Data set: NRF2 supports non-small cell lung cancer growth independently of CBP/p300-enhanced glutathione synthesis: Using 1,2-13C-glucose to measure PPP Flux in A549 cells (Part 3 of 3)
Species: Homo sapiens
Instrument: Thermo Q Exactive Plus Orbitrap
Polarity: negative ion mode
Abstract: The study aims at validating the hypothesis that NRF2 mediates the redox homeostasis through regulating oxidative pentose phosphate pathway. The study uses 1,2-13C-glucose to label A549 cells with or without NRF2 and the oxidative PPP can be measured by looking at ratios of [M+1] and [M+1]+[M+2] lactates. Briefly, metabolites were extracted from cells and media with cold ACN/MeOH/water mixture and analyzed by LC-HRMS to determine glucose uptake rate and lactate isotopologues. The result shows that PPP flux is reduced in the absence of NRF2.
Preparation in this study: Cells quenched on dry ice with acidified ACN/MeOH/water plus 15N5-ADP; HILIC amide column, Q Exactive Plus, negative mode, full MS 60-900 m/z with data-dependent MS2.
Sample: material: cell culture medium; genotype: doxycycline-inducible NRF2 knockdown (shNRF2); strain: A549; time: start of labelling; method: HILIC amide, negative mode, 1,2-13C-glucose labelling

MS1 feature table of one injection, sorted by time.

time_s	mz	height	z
95	155.070	2.7e5	-
95	106.040	1.3e6	1
95	119.034	1.7e6	-
95	179.037	9.2e5	-
95	119.946	2.1e5	-
95	116.931	1.8e5	-
95	137.023	1.0e5	-
95	207.050	9.4e4	-
95	127.000	9.3e5	-
96	134.046	6.1e5	-
96	109.040	3.7e5	-
96	107.035	1.3e5	-
96	248.846	5.4e5	-
96	116.923	1.1e5	-
96	169.877	2.3e5	-
97	143.070	1.8e5	-
97	75.008	1.6e5	-
97	116.968	1.4e5	-
97	213.017	1.0e5	-
98	248.843	3.9e5	-
98	371.255	2.1e5	-
98	111.019	1.8e5	-
98	85.998	1.1e5	-
98	129.018	9.4e4	-
98	209.045	2.1e5	-
99	249.100	5.3e5	-
99	169.877	2.4e5	-
99	99.924	1.9e5	-
100	248.849	4.0e5	-
100	118.932	1.5e5	-
100	392.847	1.6e5	-
100	143.070	1.8e5	-
100	390.848	1.3e5	-
100	135.970	9.5e5	-
100	172.021	1.9e5	-
100	99.924	1.7e5	-
100	116.923	1.3e5	-
101	61.019	1.5e5	-
101	98.023	1.8e5	-
101	174.996	1.6e5	-
101	132.037	3.1e5	-
101	87.007	3.0e5	-
101	214.144	1.3e5	-
102	89.014	2.5e5	-
102	248.847	5.4e5	-
102	217.020	1.6e5	-
102	116.886	1.4e5	-
102	237.952	1.0e5	-
102	203.026	1.2e5	-
102	263.984	9.4e4	-
102	215.023	3.5e5	-
102	116.924	1.2e5	-
103	127.000	6.6e5	-
103	179.046	2.9e5	-
103	99.924	1.8e5	-
103	279.160	1.9e5	-
103	169.876	1.6e5	-
103	248.998	1.2e5	-
104	101.023	5.3e5	-
104	60.017	2.6e5	-
104	113.023	1.0e5	-
104	107.035	1.5e5	-
105	106.040	1.1e6	-
105	88.011	2.5e5	-
105	126.904	1.7e5	-
105	116.923	1.3e5	-
105	128.034	9.4e4	-
105	114.027	6.1e5	-
105	249.101	4.8e5	-
105	176.038	3.4e5	-
105	150.048	1.9e5	-
105	60.031	1.3e5	-
105	116.968	1.3e5	-
105	86.032	1.0e5	-
106	192.066	4.7e5	1
106	248.948	9.6e4	-
106	94.979	1.0e6	-
107	106.040	1.7e6	-
107	107.035	1.7e5	-
108	94.980	1.1e6	-
108	135.970	9.7e5	-
108	248.847	4.7e5	-
108	89.023	1.9e5	-
108	99.924	1.9e5	-
108	116.886	1.3e5	-
108	134.864	1.1e5	-
108	287.984	9.8e4	-
108	119.016	1.3e6	-
108	134.046	5.7e5	-
108	248.956	3.3e5	-
108	116.923	1.4e5	-
108	137.009	9.5e4	-
109	119.034	1.3e6	-
109	257.054	1.7e5	-
110	91.029	6.1e5	-
110	107.035	2.5e5	-
110	92.024	2.1e5	-
110	68.013	2.0e5	-
110	145.050	2.0e5	-
110	118.040	1.6e5	-
110	124.050	1.6e5	-
110	82.040	1.2e5	-
111	89.023	2.0e5	-
111	114.027	4.7e5	-
111	116.930	2.8e5	-
111	99.925	2.4e5	-
112	116.887	1.2e5	-
112	130.991	7.2e5	-
112	107.035	2.7e5	-
112	171.066	1.8e5	-
112	120.056	1.6e5	-
112	116.968	1.4e5	-
112	105.045	1.3e5	-
112	186.077	1.0e5	-
112	249.101	5.0e5	-
112	242.043	1.5e5	1
113	116.924	1.0e5	-
113	178.050	1.4e5	-
113	106.040	1.8e6	-
114	238.135	3.3e5	1
114	131.060	1.2e5	-
114	135.970	9.1e5	-
114	112.984	6.0e5	-
114	248.847	4.7e5	-
114	99.925	2.1e5	-
114	116.886	1.5e5	-
114	298.156	1.3e5	-
114	61.971	1.0e5	-
114	158.938	1.7e6	1
114	143.070	1.8e5	-
114	146.907	1.3e5	-
114	156.944	1.3e5	-
114	248.948	1.1e5	-
114	107.035	3.1e5	-
114	145.050	2.5e5	-
114	120.056	1.6e5	-
114	157.050	1.2e5	-
115	116.887	1.2e5	-
115	144.922	1.2e5	-
115	99.044	1.1e5	-
115	114.933	9.9e5	-
115	134.046	5.7e5	-
115	249.100	5.0e5	-
115	160.934	3.2e5	-
115	116.968	1.8e5	-
115	116.923	1.5e5	-
115	116.924	1.5e5	-
115	351.221	1.4e5	-
115	142.974	1.3e5	-
115	237.952	1.2e5	-
116	121.028	1.6e6	1
116	119.034	1.5e6	-
116	118.926	6.9e5	-
116	169.877	2.7e5	-
116	116.933	2.5e5	-
116	62.003	9.8e4	-
117	99.925	2.0e5	-
117	75.007	1.3e5	-
117	248.846	4.5e5	-
117	256.961	1.4e5	-
118	117.055	1.5e5	-
118	135.970	8.9e5	-
118	116.968	1.3e5	-
118	249.100	4.6e5	-
118	292.946	1.2e5	-
119	107.035	1.3e5	-
120	106.040	1.7e6	-
120	107.035	1.8e5	-
120	135.970	8.2e5	-
120	130.991	6.6e5	-
120	116.923	1.1e5	-
120	119.016	1.2e6	-
120	248.847	4.7e5	-
120	117.055	2.0e5	-
120	192.883	1.3e5	-
120	294.982	1.1e5	-
120	166.017	1.0e5	-
121	116.933	1.8e5	-
122	106.040	8.5e5	-
122	127.000	8.2e5	1
122	98.024	5.8e5	-
122	223.019	1.4e5	-
122	258.046	1.2e5	-
122	116.923	1.1e5	-
122	116.968	1.2e5	-
123	135.970	8.8e5	-
123	249.100	4.7e5	-
123	337.906	4.5e5	-
123	119.034	1.5e6	-
123	158.938	1.3e6	-
123	286.912	2.4e5	-
123	392.846	1.8e5	-
123	390.847	1.4e5	-
123	171.873	1.1e5	-
123	288.909	1.1e5	-
123	167.877	3.7e5	-
123	169.877	2.6e5	-
124	150.888	1.6e5	-
124	124.051	9.3e4	-
124	237.952	1.7e5	-
124	213.879	1.6e5	-
124	255.822	1.3e5	-
124	257.819	1.3e5	-
124	92.927	1.1e6	-
124	94.924	5.5e5	-
124	134.887	2.4e5	-
124	134.943	1.5e5	-
124	233.024	1.3e5	-
125	134.843	5.3e5	-
125	431.229	1.9e5	-
125	273.057	1.2e5	-
125	136.885	1.2e5	-
125	172.829	1.0e5	-
125	106.040	1.5e6	-
125	182.929	1.4e6	1
125	303.013	1.2e6	1
125	266.115	1.2e6	1
125	134.046	9.8e5	-
125	209.949	9.2e5	1
125	155.910	8.8e5	-
125	157.907	6.7e5	-
125	192.911	5.1e5	-
125	310.036	4.8e5	1
125	248.847	4.5e5	-
125	134.888	4.4e5	-
125	196.903	4.4e5	-
125	215.023	4.2e5	-
125	231.027	4.1e5	-
125	119.946	3.7e5	-
125	216.853	2.7e5	-
125	213.017	2.5e5	-
125	271.041	2.1e5	-
125	116.933	1.8e5	-
125	136.839	1.7e5	-
125	152.886	1.5e5	-
125	107.035	1.5e5	-
125	237.916	1.3e5	-
125	121.943	1.3e5	-
125	277.033	1.3e5	-
125	401.078	1.3e5	-
125	217.020	1.3e5	-
125	340.927	1.1e5	-
125	168.066	1.1e5	-
125	400.101	1.1e5	-
125	118.040	1.1e5	-
125	99.924	2.2e5	-
125	159.905	2.0e5	-
125	92.024	1.5e5	-
125	162.841	1.9e5	-
125	204.825	1.3e5	3
125	176.960	1.3e5	-
126	348.899	2.8e5	-
126	248.994	1.3e5	-
126	161.841	1.1e5	-
126	442.142	9.6e4	-
126	119.034	1.3e6	-
126	169.833	1.3e6	-
126	167.836	1.2e6	-
126	160.935	1.1e6	-
126	132.867	7.8e5	-
126	134.945	6.3e5	-
126	128.891	6.0e5	-
126	134.899	5.9e5	-
126	134.888	5.8e5	-
126	238.913	4.8e5	-
126	103.972	3.8e5	-
126	371.105	3.1e5	-
126	174.963	2.4e5	-
126	136.885	2.2e5	-
126	170.832	2.0e5	-
126	125.899	1.4e5	-
126	156.911	1.2e5	-
126	152.883	1.1e5	-
126	137.035	6.3e5	1
126	130.888	6.1e5	1
126	150.889	5.6e5	-
126	249.100	5.0e5	-
126	275.036	3.6e5	-
126	398.104	3.1e5	-
126	192.958	2.8e5	-
126	220.970	2.7e5	-
126	301.052	2.6e5	-
126	136.943	2.1e5	-
126	300.067	2.1e5	-
126	222.968	2.1e5	-
126	342.078	1.8e5	-
126	321.023	1.7e5	-
126	241.030	1.7e5	-
126	161.935	1.6e5	-
126	129.892	1.3e5	-
126	170.910	1.2e5	-
126	194.955	1.2e5	-
126	202.828	1.1e5	-
126	134.883	1.1e5	-
126	273.038	1.0e5	-
126	159.844	9.8e4	-
127	116.971	3.1e5	-
127	134.841	2.8e5	-
127	76.953	2.4e5	-
127	164.839	1.6e5	-
127	78.950	1.6e5	-
127	105.969	1.5e5	-
127	156.042	1.4e5	-
127	168.835	1.3e5	-
127	364.889	1.3e5	-
127	162.838	1.1e5	-
127	286.912	1.1e6	-
127	272.883	8.1e5	-
127	273.883	1.9e5	-
127	222.901	1.5e5	-
127	115.919	9.6e4	-
128	125.899	1.4e5	-
128	268.901	1.6e5	-
128	144.869	1.7e6	-
128	146.866	1.5e6	-
128	119.034	1.3e6	-
128	176.843	1.1e6	-
128	130.956	9.8e5	-
128	209.934	7.9e5	1
128	178.843	7.7e5	-
128	132.867	7.3e5	-
128	232.924	5.4e5	-
128	288.909	5.1e5	-
128	136.898	4.3e5	-
128	110.898	3.9e5	-
128	132.953	3.6e5	-
128	212.928	2.8e5	-
128	124.990	2.4e5	-
128	314.905	2.1e5	-
128	136.942	1.7e5	-
128	252.978	1.6e5	-
128	197.957	1.3e5	-
128	60.031	1.2e5	-
128	314.995	1.2e5	-
128	236.929	1.1e5	-
128	233.924	9.9e4	-
129	100.932	6.6e5	-
129	108.901	5.5e5	-
129	116.971	3.2e5	-
129	367.873	2.9e5	-
129	560.876	2.0e5	-
129	329.923	1.8e5	-
129	137.939	1.7e5	-
129	72.942	1.4e5	-
129	154.868	1.3e5	-
129	106.040	8.8e5	-
129	211.931	3.0e5	-
129	274.880	1.0e5	-
129	112.895	9.3e4	-
130	153.868	1.3e6	-
130	346.872	9.2e5	-
130	155.865	7.2e5	-
130	180.840	5.5e5	-
130	257.939	5.1e5	-
130	178.839	4.7e5	-
130	172.957	4.3e5	-
130	252.941	4.0e5	-
130	250.981	3.9e5	-
130	132.953	3.8e5	-
130	471.943	3.3e5	-
130	118.899	2.5e5	-
130	258.921	2.4e5	-
130	276.978	2.4e5	-
130	70.945	1.8e5	-
130	276.931	1.7e5	-
130	336.899	1.5e5	-
130	250.945	1.5e5	-
130	156.944	1.4e5	-
130	157.862	1.4e5	-
130	172.842	1.3e5	-
130	369.870	1.3e5	-
130	251.945	1.1e5	-
130	174.839	1.1e5	-
130	278.975	1.1e5	-
130	562.874	1.0e5	-
130	151.873	9.3e4	-
130	348.869	7.4e5	-
130	330.919	6.7e5	1
130	312.909	5.1e5	1
130	134.864	4.5e5	-
130	135.944	4.3e5	-
130	136.862	2.4e5	-
130	259.936	1.9e5	-
130	136.885	1.8e5	-
130	125.899	1.8e5	-
130	234.931	1.0e5	-
130	148.863	5.8e5	-
130	248.846	5.0e5	-
130	198.954	4.1e5	-
130	136.838	1.9e5	-
130	154.946	1.8e5	-
130	287.911	1.7e5	-
130	168.913	1.7e5	-
130	350.868	1.7e5	-
130	311.912	1.5e5	-
130	248.952	1.4e5	-
130	156.865	1.3e5	-
130	323.961	1.1e5	-
130	177.902	1.0e5	-
130	120.896	9.8e4	-
